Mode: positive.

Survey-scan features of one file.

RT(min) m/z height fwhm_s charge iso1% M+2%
17.06 609.560 1.3e2 3 - - -
17.06 650.647 1.3e2 4 - - -
17.06 584.487 1.2e2 4 - - -
17.06 570.473 2.4e2 4 - - -
17.06 321.317 1.9e2 5 - - -
17.06 700.591 1.7e2 4 - - -
17.06 590.560 1.6e2 46 - - -
17.06 571.468 1.5e2 12 - - -
17.06 628.546 1.5e2 28 - - -
17.06 618.593 1.5e2 5 - - -
17.06 612.521 1.3e2 15 - - -
17.06 520.478 1.3e2 4 - - -
17.06 480.441 1.2e2 5 - - -
17.07 484.389 2.9e2 58 - - -
17.07 572.464 2.2e2 7 - - -
17.07 468.395 1.5e2 5 - - -
17.07 612.528 1.5e2 17 - - -
17.07 312.324 1.3e2 5 - - -
17.07 335.278 1.2e2 11 - - -
17.07 648.639 1.2e2 4 - - -
17.08 454.395 2.7e2 4 - - -
17.08 526.434 2.1e2 29 - - -
17.08 529.429 1.7e2 17 - - -
17.08 498.408 1.6e2 5 - - -
17.08 512.414 1.4e2 7 - - -
17.08 510.493 1.3e2 21 - - -
17.08 312.329 1.3e2 4 - - -
17.09 578.559 1.9e2 24 - - -
17.09 550.525 1.8e2 29 - - -
17.09 606.593 1.7e2 24 - - -
17.09 658.520 1.6e2 14 - - -
17.10 604.574 1.8e2 46 - - -
17.10 485.384 1.5e2 7 - - -
17.10 587.495 1.3e2 10 - - -
17.10 452.408 1.3e2 6 - - -
17.10 487.382 1.3e2 36 - - -
17.10 505.439 1.2e2 12 - - -
17.11 614.503 2.2e2 10 - - -
17.11 600.505 1.8e2 5 - - -
17.11 656.563 1.6e2 16 - - -
17.11 522.498 1.3e2 5 - - -
17.11 396.337 1.6e2 52 1 43 -
17.11 576.544 1.6e2 22 - - -
17.11 524.511 1.5e2 7 - - -
17.11 646.614 1.3e2 5 - - -
17.12 564.542 2.0e2 31 - - -
17.12 618.583 1.6e2 5 - - -
17.12 548.514 1.5e2 15 - - -
17.12 632.599 1.4e2 13 - - -
17.12 602.555 1.3e2 54 - - -
17.12 520.472 1.3e2 8 - - -
17.12 521.478 1.3e2 31 - - -
17.13 496.453 1.9e2 12 - - -
17.14 620.607 1.8e2 33 - - -
17.14 538.518 1.7e2 4 - - -
17.14 700.601 1.7e2 4 - - -
17.14 535.491 1.4e2 33 - - -
17.14 577.536 1.3e2 17 - - -
17.14 537.499 1.3e2 3 - - -
17.15 482.424 2.0e2 5 - - -
17.15 566.557 1.7e2 55 1 47 -
17.15 557.462 1.3e2 8 - - -
17.15 546.494 1.2e2 42 - - -
17.16 440.363 2.5e2 98 - - -
17.16 550.529 1.8e2 5 - - -
17.16 573.477 1.6e2 17 - - -
17.16 512.413 1.4e2 6 - - -
17.16 549.509 1.3e2 6 - - -
17.17 552.541 1.8e2 28 - - -
17.17 571.477 1.5e2 17 - - -
17.17 634.616 1.5e2 8 - - -
17.17 636.631 1.5e2 14 - - -
17.17 366.322 1.4e2 25 1 39 -
17.17 570.471 2.2e2 7 - - -
17.17 562.524 1.8e2 9 - - -
17.17 438.387 1.5e2 48 - - -
17.18 600.510 1.6e2 4 - - -
17.18 582.588 1.4e2 4 - - -
17.18 452.406 1.4e2 4 - - -
17.19 528.419 2.3e2 141 - - -
17.19 594.593 1.7e2 11 - - -
17.19 586.495 1.7e2 14 - - -
17.19 538.527 1.7e2 6 1 52 -
17.19 480.436 1.3e2 9 - - -
17.21 454.384 2.1e2 24 - - -
17.21 571.469 1.5e2 3 - - -
17.21 648.625 1.3e2 4 - - -
17.21 588.545 1.3e2 3 - - -
17.21 603.535 1.2e2 4 - - -
17.22 614.498 2.1e2 5 - - -
17.22 608.599 1.7e2 4 - - -
17.22 556.462 1.5e2 4 - - -
17.22 601.512 1.4e2 8 - - -
17.22 536.512 1.6e2 48 - - -
17.22 574.525 1.6e2 19 - - -
17.22 615.521 1.5e2 10 - - -
17.22 646.612 1.4e2 4 - - -
17.22 587.504 1.2e2 4 - - -
17.22 584.497 1.2e2 8 - - -
17.23 419.324 1.7e2 24 - - -
17.23 531.437 1.5e2 10 - - -
17.23 543.450 1.3e2 14 - - -
17.23 560.505 1.3e2 27 - - -
17.23 480.443 1.2e2 13 - - -
17.24 606.589 2.0e2 16 - - -
17.24 564.542 1.9e2 35 - - -
17.24 526.431 1.8e2 5 - - -
17.24 576.545 1.8e2 3 - - -
17.24 498.404 1.6e2 25 - - -
17.24 548.510 1.5e2 5 - - -
17.24 574.513 1.3e2 5 - - -
17.24 473.370 1.3e2 13 - - -
17.25 578.558 1.9e2 38 - - -
17.25 468.402 1.6e2 8 - - -
17.25 622.624 1.5e2 8 - - -
17.25 424.368 1.4e2 35 - - -
17.25 441.358 1.4e2 4 - - -
17.25 607.566 1.3e2 5 - - -
17.26 614.511 2.2e2 28 - - -
17.26 562.527 1.5e2 9 - - -
17.26 648.632 1.4e2 5 - - -
17.26 549.499 1.3e2 8 - - -
17.26 494.462 1.2e2 3 - - -
17.27 570.467 1.9e2 5 - - -
17.27 526.440 1.9e2 10 - - -
17.27 579.551 1.3e2 4 - - -
17.28 438.389 1.5e2 24 - - -
17.28 588.548 1.2e2 8 - - -
17.28 634.611 1.5e2 5 - - -
17.28 602.563 1.3e2 5 - - -
17.28 452.410 1.2e2 5 - - -
17.29 542.442 1.6e2 29 - - -
17.29 596.609 1.3e2 13 - - -
17.30 592.575 1.8e2 45 - - -
17.30 538.523 1.6e2 4 - - -
17.30 508.476 1.5e2 29 - - -
17.30 605.554 1.4e2 3 - - -
17.30 575.518 1.3e2 15 - - -
17.31 468.410 1.6e2 5 - - -
17.31 672.584 1.5e2 6 - - -
17.31 556.459 1.4e2 6 - - -
17.33 694.504 2.9e2 6 1 57 -
17.33 750.533 2.6e2 7 1 63 27
17.34 764.543 5.3e2 6 1 40 -
17.34 763.526 5.3e2 6 - - -
17.34 708.520 2.6e2 7 1 62 -
17.34 765.558 2.2e2 5 - - -
17.35 663.465 2.9e2 7 1 50 -
17.35 494.453 1.2e2 8 - - -
17.36 524.513 1.3e2 7 - - -
17.37 670.588 1.2e2 5 - - -
17.38 600.512 1.6e2 14 - - -
17.38 548.506 1.5e2 4 - - -
17.38 702.549 1.2e2 12 - - -
17.38 615.527 1.2e2 4 - - -
17.39 595.553 1.2e2 6 - - -
17.39 590.557 1.7e2 18 - - -
17.39 538.526 1.6e2 11 - - -
17.39 548.513 1.5e2 11 - - -
17.39 520.476 1.4e2 33 - - -
17.40 552.534 1.8e2 8 - - -
17.40 512.418 1.3e2 15 - - -
17.40 560.509 1.2e2 9 - - -
17.41 700.602 1.7e2 23 - - -
17.42 758.231 2.0e2 15 - - -
17.42 571.475 1.5e2 19 - - -
17.42 648.627 1.3e2 8 - - -
17.42 646.622 1.3e2 18 - - -
17.42 551.525 1.2e2 13 - - -
17.43 860.677 1.4e2 5 1 63 25
17.43 601.515 1.3e2 7 - - -
17.43 441.367 1.2e2 5 - - -
17.44 580.575 1.8e2 31 - - -
17.44 586.492 1.6e2 19 - - -
17.44 702.551 1.6e2 13 - - -
17.44 656.569 1.4e2 19 - - -
17.45 573.484 1.5e2 4 - - -
17.45 658.525 1.4e2 7 - - -
17.45 816.650 1.7e2 6 1 61 -
17.45 618.590 1.7e2 27 - - -
17.45 622.625 1.5e2 6 - - -
17.45 617.531 1.3e2 3 - - -
17.45 602.555 1.3e2 16 - - -
17.45 636.639 1.3e2 13 - - -
17.46 594.585 1.9e2 22 - - -
17.46 529.432 1.7e2 30 - - -
17.46 816.643 1.7e2 6 1 63 -
17.46 562.523 1.6e2 23 - - -
17.46 632.606 1.5e2 41 - - -
17.47 622.614 1.7e2 7 - - -
17.47 760.229 1.3e2 14 1 64 35
17.48 772.619 2.4e2 6 1 50 -
17.48 759.231 1.7e2 15 - - -
17.48 574.520 1.6e2 12 - - -
17.48 658.517 1.3e2 7 - - -
17.48 534.498 1.3e2 7 - - -
17.49 728.597 2.7e2 6 1 55 -
17.49 551.513 1.4e2 5 - - -
17.49 494.462 1.2e2 21 - - -
17.50 687.210 1.8e2 9 - - -
